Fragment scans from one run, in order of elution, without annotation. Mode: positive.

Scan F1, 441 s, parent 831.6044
150.136,8%
164.143,100%
165.152,18%
166.132,5%
170.091,5%
607.339,5%
685.437,12%
701.455,4%
719.475,15%
720.459,7%
825.701,5%

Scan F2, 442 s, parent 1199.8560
537.395,100%
538.398,29%
539.396,7%
685.435,45%
686.439,19%
687.437,4%

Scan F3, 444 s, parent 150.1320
120.079,2%
134.097,12%
135.105,42%
136.109,7%
150.128,100%

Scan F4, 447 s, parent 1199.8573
537.393,100%
538.396,35%
539.390,6%
685.432,49%
686.432,20%

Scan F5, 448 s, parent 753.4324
685.430,100%
686.433,40%
687.439,10%

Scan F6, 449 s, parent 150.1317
134.097,11%
135.105,47%
136.107,7%
150.129,100%

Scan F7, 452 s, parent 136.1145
121.088,43%
134.091,5%
136.112,100%

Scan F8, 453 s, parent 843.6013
362.942,9%
431.905,7%
665.466,5%
841.245,5%
841.627,26%
843.590,100%

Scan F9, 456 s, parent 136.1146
121.089,19%
127.877,3%
134.097,6%
136.113,100%

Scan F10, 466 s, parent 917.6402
259.149,74%
287.152,35%
305.158,49%
306.161,34%
333.165,39%
351.178,86%
352.177,41%
578.407,25%
633.481,64%
634.495,43%
690.552,26%
745.627,90%
746.636,66%
801.696,27%
802.708,33%
805.658,30%
806.679,24%
857.779,100%
858.782,85%
860.788,24%
914.852,93%
915.849,49%

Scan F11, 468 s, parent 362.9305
158.996,100%
227.005,17%

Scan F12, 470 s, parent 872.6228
212.166,100%
362.985,28%
703.565,41%
769.377,38%
870.004,47%
870.752,53%

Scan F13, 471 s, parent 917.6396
259.148,26%
271.146,18%
287.151,26%
289.166,24%
305.165,33%
333.163,53%
351.178,51%
352.173,22%
407.249,19%
445.346,18%
465.264,17%
633.485,42%
634.484,19%
745.630,93%
746.636,36%
747.646,20%
801.702,19%
802.712,25%
805.656,38%
857.784,100%
858.781,41%
914.847,26%

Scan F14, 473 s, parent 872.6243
212.170,100%
469.059,81%
531.512,85%
569.465,58%
570.473,88%
858.948,92%
868.765,73%
870.247,83%
870.761,56%

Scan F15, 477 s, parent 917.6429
241.094,13%
259.104,17%
277.114,9%
287.091,23%
293.176,22%
305.105,24%
311.115,21%
333.100,33%
351.105,30%
363.174,9%
391.280,10%
445.259,10%
633.365,20%
745.484,38%
802.549,10%
805.507,21%
857.615,49%
858.612,23%
859.631,17%
914.683,10%
915.670,17%
917.634,100%

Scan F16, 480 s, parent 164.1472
134.098,16%
135.107,28%
148.107,5%
149.124,10%
164.144,100%

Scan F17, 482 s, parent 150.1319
120.082,2%
134.098,9%
135.106,42%
136.108,5%
150.129,100%

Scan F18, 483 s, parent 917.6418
150.123,16%
259.107,21%
261.108,13%
269.085,27%
270.106,18%
287.096,24%
293.177,23%
305.105,38%
307.119,18%
309.107,13%
333.097,41%
351.111,82%
521.229,25%
633.361,23%
634.367,12%
745.485,18%
746.482,14%
857.611,66%
858.615,16%
859.640,23%
860.646,14%
917.632,100%

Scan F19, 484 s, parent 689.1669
226.043,4%
285.016,7%
286.000,8%
341.026,6%
342.010,4%
358.070,5%
359.025,5%
361.040,6%
361.246,6%
363.019,6%
420.992,5%
573.301,6%
574.302,6%
629.370,5%
649.547,4%
685.437,16%
686.446,22%
686.617,5%
687.453,7%
687.660,4%
689.159,100%

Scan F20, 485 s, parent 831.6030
150.128,5%
226.951,8%
421.146,5%
422.147,2%
439.173,2%
477.206,7%
478.207,3%
495.224,4%
533.263,6%
607.349,22%
608.350,5%
609.338,3%
645.402,6%
663.402,4%
664.434,3%
719.468,27%
720.477,12%
721.479,2%
771.567,3%
776.535,2%
830.100,2%
831.594,100%

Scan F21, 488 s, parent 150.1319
134.098,9%
135.106,48%
136.109,6%
150.130,100%

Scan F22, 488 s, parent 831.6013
150.133,5%
226.953,2%
477.207,5%
478.227,2%
479.217,2%
495.218,6%
533.281,3%
534.270,3%
551.282,4%
607.353,19%
608.349,7%
618.517,2%
645.392,2%
663.417,4%
685.447,2%
719.472,34%
720.470,12%
721.486,7%
776.539,2%
828.641,2%
829.629,2%
831.599,100%

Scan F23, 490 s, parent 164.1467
134.098,18%
135.105,8%
136.105,5%
149.123,13%
162.112,5%
164.146,100%

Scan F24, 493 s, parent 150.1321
134.098,11%
135.106,46%
136.109,5%
150.130,100%

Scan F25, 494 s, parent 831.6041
150.130,4%
265.070,2%
267.092,2%
285.105,3%
391.275,2%
477.207,3%
495.221,6%
533.284,3%
551.290,3%
589.348,3%
607.343,17%
608.348,6%
645.401,2%
663.408,4%
719.470,34%
720.476,12%
721.483,3%
722.496,2%
773.601,2%
775.534,3%
776.541,2%
831.598,100%

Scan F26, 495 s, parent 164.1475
134.098,11%
135.104,23%
148.117,5%
149.115,26%
162.113,6%
164.146,100%

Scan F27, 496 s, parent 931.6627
259.101,47%
277.109,21%
305.105,56%
323.115,58%
362.159,27%
475.224,20%
514.270,16%
532.297,19%
535.255,27%
587.362,20%
644.420,32%
756.550,22%
757.556,19%
759.511,41%
760.514,17%
868.675,22%
871.629,82%
872.626,33%
927.684,18%
928.689,69%
929.698,51%
931.655,100%

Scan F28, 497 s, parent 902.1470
214.153,3%
362.929,2%
498.905,2%
569.210,2%
694.816,2%
831.597,15%
832.596,12%
833.603,10%
835.620,2%
898.734,2%
899.657,4%
902.140,100%

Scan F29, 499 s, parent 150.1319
134.098,9%
135.106,47%
136.109,4%
150.130,100%

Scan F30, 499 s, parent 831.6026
221.086,2%
267.089,2%
477.223,3%
479.221,2%
495.219,4%
496.214,2%
533.272,3%
551.264,2%
589.331,2%
590.328,2%
607.343,21%
608.345,5%
645.409,2%
661.471,3%
663.410,3%
664.418,2%
719.473,19%
720.466,11%
721.479,2%
773.590,2%
776.543,2%
831.596,100%

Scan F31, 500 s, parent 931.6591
241.085,17%
259.100,33%
277.110,24%
287.090,19%
305.103,42%
323.112,43%
501.321,15%
587.354,20%
644.414,20%
647.374,15%
699.474,14%
756.539,24%
757.543,19%
759.505,20%
868.653,15%
869.665,18%
871.632,51%
872.638,22%
873.637,15%
928.691,33%
929.687,32%
931.649,100%

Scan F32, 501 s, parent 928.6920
259.100,25%
277.107,27%
305.104,37%
323.115,71%
362.163,24%
489.318,26%
532.281,41%
587.366,19%
644.414,48%
645.407,21%
756.543,28%
757.547,27%
759.505,28%
814.552,24%
816.549,26%
820.538,20%
868.672,57%
869.663,36%
871.636,54%
872.635,40%
926.674,42%
928.691,100%

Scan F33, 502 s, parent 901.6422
185.135,2%
226.957,4%
352.910,2%
426.797,2%
558.868,3%
831.596,11%
832.606,5%
833.616,3%
897.060,2%
899.623,2%
900.103,2%
901.639,100%

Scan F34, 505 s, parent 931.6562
259.096,38%
277.111,24%
287.100,16%
305.106,51%
323.116,65%
362.165,18%
475.233,22%
501.323,22%
587.355,22%
644.420,27%
699.486,21%
700.483,12%
756.546,23%
757.546,12%
759.509,32%
811.607,13%
819.525,13%
871.627,38%
872.638,22%
928.690,34%
929.693,37%
931.655,100%

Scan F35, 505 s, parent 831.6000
158.964,4%
218.918,5%
268.094,5%
335.227,5%
477.210,5%
495.219,6%
533.265,8%
535.297,4%
549.330,5%
551.284,3%
589.340,5%
607.348,11%
608.354,7%
645.386,4%
661.481,3%
719.474,38%
720.472,23%
721.481,7%
749.243,4%
799.129,4%
828.602,5%
831.598,100%

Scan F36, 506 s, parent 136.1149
120.083,3%
121.091,20%
134.100,6%
136.114,100%

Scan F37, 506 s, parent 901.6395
226.958,2%
558.848,2%
831.602,9%
832.607,3%
899.656,5%
901.639,100%

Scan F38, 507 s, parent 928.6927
213.091,25%
241.094,14%
259.097,21%
277.111,41%
287.098,16%
288.161,19%
305.107,36%
323.115,76%
475.227,15%
587.355,39%
644.415,22%
699.479,16%
756.543,29%
759.506,27%
811.613,21%
816.564,16%
868.660,25%
869.665,16%
871.629,67%
872.631,27%
926.677,21%
928.699,100%

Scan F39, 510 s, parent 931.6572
259.099,41%
277.104,38%
287.095,22%
305.104,49%
323.114,82%
324.118,13%
587.359,29%
644.413,24%
699.480,13%
700.486,18%
756.538,25%
759.507,30%
760.508,13%
811.616,22%
816.565,13%
868.653,24%
871.629,34%
872.631,29%
873.637,14%
928.693,46%
929.698,40%
931.652,100%

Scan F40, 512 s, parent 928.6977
241.083,15%
259.102,26%
277.113,22%
287.087,23%
305.105,32%
323.112,66%
362.161,25%
587.357,32%
642.391,18%
644.419,29%
699.472,19%
756.536,21%
757.530,20%
759.505,22%
811.613,16%
816.562,16%
868.671,33%
869.651,19%
871.627,49%
872.630,23%
926.671,40%
928.686,100%

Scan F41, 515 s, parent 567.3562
158.964,25%
226.956,22%
565.421,100%

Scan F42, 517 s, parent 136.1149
121.090,27%
134.101,7%
136.112,100%

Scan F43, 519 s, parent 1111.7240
565.421,12%
566.425,6%
567.349,100%
568.354,33%
569.351,12%

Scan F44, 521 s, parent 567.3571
564.570,10%
565.424,100%

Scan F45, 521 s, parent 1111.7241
565.423,16%
566.425,6%
567.349,100%
568.352,32%
569.361,12%

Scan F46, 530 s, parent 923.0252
250.911,13%
259.939,13%
321.929,23%
431.945,18%
453.955,24%
483.952,29%
545.960,19%
563.966,11%
565.955,36%
677.975,29%
789.994,86%
790.972,14%
806.203,19%
923.020,100%

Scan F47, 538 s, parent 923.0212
167.943,11%
195.973,14%
247.932,13%
250.915,14%
318.924,13%
321.923,19%
328.685,13%
339.939,26%
341.925,17%
342.914,16%
431.955,16%
433.946,18%
453.952,11%
509.422,13%
565.963,41%
655.975,15%
657.967,26%
677.980,95%
725.319,15%
769.980,12%
789.993,75%
923.009,100%

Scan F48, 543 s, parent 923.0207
229.917,14%
319.940,20%
321.929,26%
341.920,17%
342.946,12%
433.957,14%
442.003,15%
453.939,13%
472.203,13%
523.950,27%
543.948,18%
563.959,18%
565.960,34%
657.957,13%
677.975,77%
678.985,16%
764.143,17%
778.589,16%
789.995,100%
790.980,16%
795.362,14%
923.018,95%

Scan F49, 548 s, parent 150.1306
121.084,3%
122.101,4%
134.097,10%
135.105,56%
136.106,14%
148.113,3%
150.129,100%

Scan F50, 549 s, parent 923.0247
149.951,13%
238.954,16%
319.930,17%
321.934,28%
339.954,15%
416.923,14%
433.957,13%
451.955,15%
453.953,17%
523.943,21%
545.961,19%
565.960,38%
622.149,14%
649.050,14%
657.977,17%
670.350,14%
677.986,67%
678.966,15%
681.037,13%
789.995,100%
790.982,14%
923.013,95%

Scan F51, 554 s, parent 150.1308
120.081,4%
134.105,3%
135.106,60%
136.107,7%
150.129,100%

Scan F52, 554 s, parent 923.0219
175.997,9%
236.959,16%
245.932,12%
250.921,7%
319.933,27%
321.936,16%
339.944,14%
340.927,9%
341.925,11%
432.935,12%
453.955,12%
454.933,11%
545.959,15%
565.964,33%
566.950,13%
655.973,8%
657.969,12%
675.974,9%
677.979,67%
717.615,12%
789.992,100%
854.974,11%

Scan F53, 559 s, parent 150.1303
134.096,16%
135.107,54%
136.108,4%
150.130,100%

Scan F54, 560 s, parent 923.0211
183.965,11%
245.946,13%
297.926,11%
319.933,14%
320.935,10%
321.930,41%
339.940,14%
341.934,20%
433.949,45%
453.950,10%
454.958,10%
543.972,14%
545.958,15%
565.964,43%
566.960,13%
657.963,10%
675.984,10%
677.976,42%
769.983,13%
789.997,59%
791.008,17%
923.015,100%

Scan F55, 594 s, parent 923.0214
247.925,11%
249.929,9%
250.905,17%
319.931,21%
321.929,10%
341.940,20%
342.923,14%
431.941,12%
433.934,12%
451.949,19%
514.340,14%
545.968,13%
563.970,10%
565.961,16%
566.957,20%
591.455,12%
675.979,10%
677.974,53%
678.962,30%
769.977,17%
787.511,11%
789.988,100%

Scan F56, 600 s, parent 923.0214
174.007,12%
250.915,13%
299.929,9%
317.938,10%
321.937,33%
322.932,11%
352.005,11%
359.938,14%
360.944,9%
433.935,10%
451.971,10%
456.945,10%
545.965,13%
565.963,23%
567.965,19%
657.970,13%
677.984,100%
678.984,18%
790.001,61%
791.019,19%
819.954,10%
923.026,83%

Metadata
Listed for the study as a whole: unidentified soil organisms, unidentified plant colonizing microorganisms
Acquired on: micrOTOF-Q II
Preparation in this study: Swabs soaked in ethyl acetate used to sample plant surfaces and soil; extracts analysed by LC-MS on a micrOTOF-Q II.
Extract: ethyl acetate
Material: leaf swab
Title: Tomato Plant 3D Swabs with controls
Repository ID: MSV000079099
